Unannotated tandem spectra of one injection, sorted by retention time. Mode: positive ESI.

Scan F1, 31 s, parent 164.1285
Ion m/z      I
91.0539      5
93.0706      5
102.0449     11
102.0905     9
103.0546     79
104.0628     6
119.0730     6
120.0811     100
149.0448     9
164.1265     25

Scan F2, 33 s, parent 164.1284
Ion m/z      I
91.0545      8
93.0691      6
102.0484     4
102.0944     6
103.0545     92
107.0523     4
118.0642     5
120.0809     100
149.0456     7
164.1272     11

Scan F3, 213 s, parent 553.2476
Ion m/z      I
437.2290     6
495.2382     21
496.2402     9
553.2433     100

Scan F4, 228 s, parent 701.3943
Ion m/z      I
699.3506     2
701.3930     100

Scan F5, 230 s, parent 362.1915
Ion m/z      I
133.0838     22
233.0669     43
359.6823     26
362.1912     100

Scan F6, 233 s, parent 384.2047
Ion m/z      I
239.1310     13
257.1397     11
384.2029     100

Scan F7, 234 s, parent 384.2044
Ion m/z      I
177.1097     4
381.6924     4
384.2035     100

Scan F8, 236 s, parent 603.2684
Ion m/z      I
209.0470     5
227.0588     59
228.0624     4
245.0684     49
246.0723     5
247.0739     4
263.0789     39
264.0846     5
281.0905     5
415.1617     100
416.1662     24
417.1654     9
433.1675     7

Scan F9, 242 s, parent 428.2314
Ion m/z      I
133.0833     2
144.0732     2
177.1120     3
233.0678     2
425.2291     2
425.7239     3
428.2290     100

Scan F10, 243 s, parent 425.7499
Ion m/z      I
133.0854     100
144.0803     48
174.0730     46
177.1110     47
218.0951     52
233.0677     54
251.0824     39
321.1172     62
403.2086     48

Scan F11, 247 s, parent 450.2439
Ion m/z      I
133.0857     7
287.0564     6
447.2335     11
447.7327     6
448.2370     5
448.7312     4
450.2417     100

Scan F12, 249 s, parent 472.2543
Ion m/z      I
133.0844     3
166.0861     2
262.1228     2
266.2109     2
447.2307     2
469.2474     4
469.7552     3
470.2513     2
472.2543     100

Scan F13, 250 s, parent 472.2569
Ion m/z      I
144.0752     4
469.2492     7
469.7505     3
470.2443     3
472.2547     100

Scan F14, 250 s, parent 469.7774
Ion m/z      I
133.0886     52
144.0748     58
166.0873     55
196.0854     55
233.0697     100
240.1143     51

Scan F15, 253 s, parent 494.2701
Ion m/z      I
133.0868     5
144.0754     3
177.1104     5
233.0663     3
491.2635     6
491.7612     6
494.2701     100

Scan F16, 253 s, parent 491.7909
Ion m/z      I
133.0834     83
144.0759     72
166.0900     55
177.1090     100
233.0749     74

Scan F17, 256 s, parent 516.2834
Ion m/z      I
133.0852     3
166.0869     2
513.7745     3
514.2755     3
516.2818     100

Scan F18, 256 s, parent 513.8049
Ion m/z      I
133.0844     78
144.0751     100

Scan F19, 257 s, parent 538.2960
Ion m/z      I
166.0892     7
177.1122     5
535.2921     3
535.7847     3
536.2843     3
536.7864     3
538.2950     100

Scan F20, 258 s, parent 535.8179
Ion m/z      I
133.0842     100
144.0755     77
177.1133     97
221.1355     52
233.0707     54
240.1078     55

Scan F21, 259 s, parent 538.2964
Ion m/z      I
133.0866     4
144.0754     4
177.0520     5
535.7861     10
538.2939     100

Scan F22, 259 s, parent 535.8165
Ion m/z      I
133.0866     56
188.1048     100

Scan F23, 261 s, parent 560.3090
Ion m/z      I
133.0836     2
144.0773     4
177.1116     2
557.2985     2
557.7991     3
558.3018     2
560.3083     100

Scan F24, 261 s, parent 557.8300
Ion m/z      I
133.0853     100
188.1057     46

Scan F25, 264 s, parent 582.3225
Ion m/z      I
133.0870     4
144.0732     3
166.0901     2
177.1124     2
579.3127     2
582.3209     100

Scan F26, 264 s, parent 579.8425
Ion m/z      I
188.0986     100

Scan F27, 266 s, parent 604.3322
Ion m/z      I
133.0883     3
144.0741     3
166.0878     4
188.1044     3
601.3156     3
604.3340     100

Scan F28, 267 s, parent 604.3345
Ion m/z      I
133.0854     8
144.0778     5
601.3263     5
604.3354     100

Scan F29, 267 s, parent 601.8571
Ion m/z      I
133.0861     65
177.1096     100
188.1046     65

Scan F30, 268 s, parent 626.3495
Ion m/z      I
133.0846     4
144.0768     5
177.1132     3
210.1162     2
623.3336     2
626.3475     100

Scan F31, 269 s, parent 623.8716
Ion m/z      I
133.0846     68
144.0774     100
166.0894     69
210.1127     64

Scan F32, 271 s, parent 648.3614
Ion m/z      I
166.0870     4
210.1185     5
645.3400     6
646.3434     6
648.3600     100

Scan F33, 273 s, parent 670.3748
Ion m/z      I
177.1118     5
670.3745     100

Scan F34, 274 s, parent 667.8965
Ion m/z      I
133.0850     79
144.0762     91
166.0862     100

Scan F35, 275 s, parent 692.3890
Ion m/z      I
133.0873     8
177.1088     5
692.3859     100

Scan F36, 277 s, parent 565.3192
Ion m/z      I
199.0930     2
463.2494     2
479.2479     2
507.2760     2
562.2472     2
565.3175     100

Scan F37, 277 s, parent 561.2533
Ion m/z      I
560.3885     57
561.2472     100
561.3225     20

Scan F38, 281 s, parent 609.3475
Ion m/z      I
171.0623     2
243.1135     2
609.3452     100

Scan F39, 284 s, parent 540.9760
Ion m/z      I
133.0858     86
144.0761     100
166.0876     80
177.1129     60
188.1013     45
196.0862     41
221.1355     51
232.1248     42
233.0740     55
277.0922     47
526.2870     39

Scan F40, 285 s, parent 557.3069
Ion m/z      I
133.0872     10
144.0760     9
166.0884     7
177.1084     8
188.1027     5
221.1355     4
232.1312     5
262.1266     5
293.1418     6
555.3000     18
555.6315     20
557.3040     100

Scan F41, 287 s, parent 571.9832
Ion m/z      I
133.0852     11
144.0757     5
166.0891     6
177.1098     11
178.1182     4
232.1281     6
233.0747     6
277.0956     5
555.9706     6
569.9748     15
570.3107     25
571.9813     100

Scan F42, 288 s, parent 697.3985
Ion m/z      I
695.4052     3
697.3981     100

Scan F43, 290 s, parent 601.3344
Ion m/z      I
133.0876     22
144.0751     19
166.0880     18
177.1112     15
188.1039     8
284.1325     6
599.3273     16
599.6589     16
601.3313     100

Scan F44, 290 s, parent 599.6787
Ion m/z      I
133.0847     44
144.0779     46
166.0900     35
177.1101     100
188.1004     27
221.1380     26

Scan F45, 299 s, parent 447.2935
Ion m/z      I
445.2437     7
445.7434     4
447.2916     100

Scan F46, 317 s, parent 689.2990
Ion m/z      I
689.2973     100

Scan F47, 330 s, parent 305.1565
Ion m/z      I
102.0469     4
103.0551     12
137.0155     19
139.0113     10
165.0701     18
178.0783     6
179.0847     38
180.0927     48
181.0984     10
215.0619     100
216.0653     14
217.0597     29
218.0608     5
305.1563     5

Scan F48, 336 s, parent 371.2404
Ion m/z      I
329.1920     14
330.1948     4
371.2394     100

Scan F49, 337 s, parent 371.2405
Ion m/z      I
329.1930     14
371.2394     100

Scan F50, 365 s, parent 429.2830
Ion m/z      I
343.2828     2
387.2344     10
429.2817     100

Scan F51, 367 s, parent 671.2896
Ion m/z      I
671.2913     100

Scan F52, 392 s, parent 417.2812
Ion m/z      I
158.9764     100
159.9792     11
160.9734     92
161.9761     6
162.9723     11
227.0127     3
229.0079     3
414.9904     12
417.2802     5

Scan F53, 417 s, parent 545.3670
Ion m/z      I
343.1248     3
503.3156     5
504.3160     1
545.3643     100

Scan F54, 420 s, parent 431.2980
Ion m/z      I
298.2706     3
351.1259     3
369.1405     4
387.1501     7
405.1582     10
423.1689     6
431.2964     100

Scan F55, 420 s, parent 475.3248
Ion m/z      I
351.1308     12
352.1335     4
369.1380     9
387.1512     11
388.1579     4
405.1591     14
406.1619     4
423.1689     9
475.3221     100

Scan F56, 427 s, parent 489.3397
Ion m/z      I
426.1411     5
428.1413     7
444.1479     5
446.1530     10
487.3255     24
489.3392     100

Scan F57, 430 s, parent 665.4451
Ion m/z      I
355.1516     11
498.3092     5
665.4430     100

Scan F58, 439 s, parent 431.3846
Ion m/z      I
255.9701     4
282.2781     5
326.3044     100
327.3064     29
328.3104     6
351.1259     11
360.1292     5
369.1394     19
378.1502     7
379.1343     5
387.1476     26
387.6545     4
405.1616     23
406.1527     5
423.1711     9

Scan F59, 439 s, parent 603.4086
Ion m/z      I
601.2250     8
603.4080     100

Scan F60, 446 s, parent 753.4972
Ion m/z      I
399.1794     16
400.1794     7
401.1818     6
753.4963     100

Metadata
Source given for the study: Homo sapiens
Acquired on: maXis
Health: no asthma
Material: child mattress dust
Study: Mattress Dust
Tags: asthma
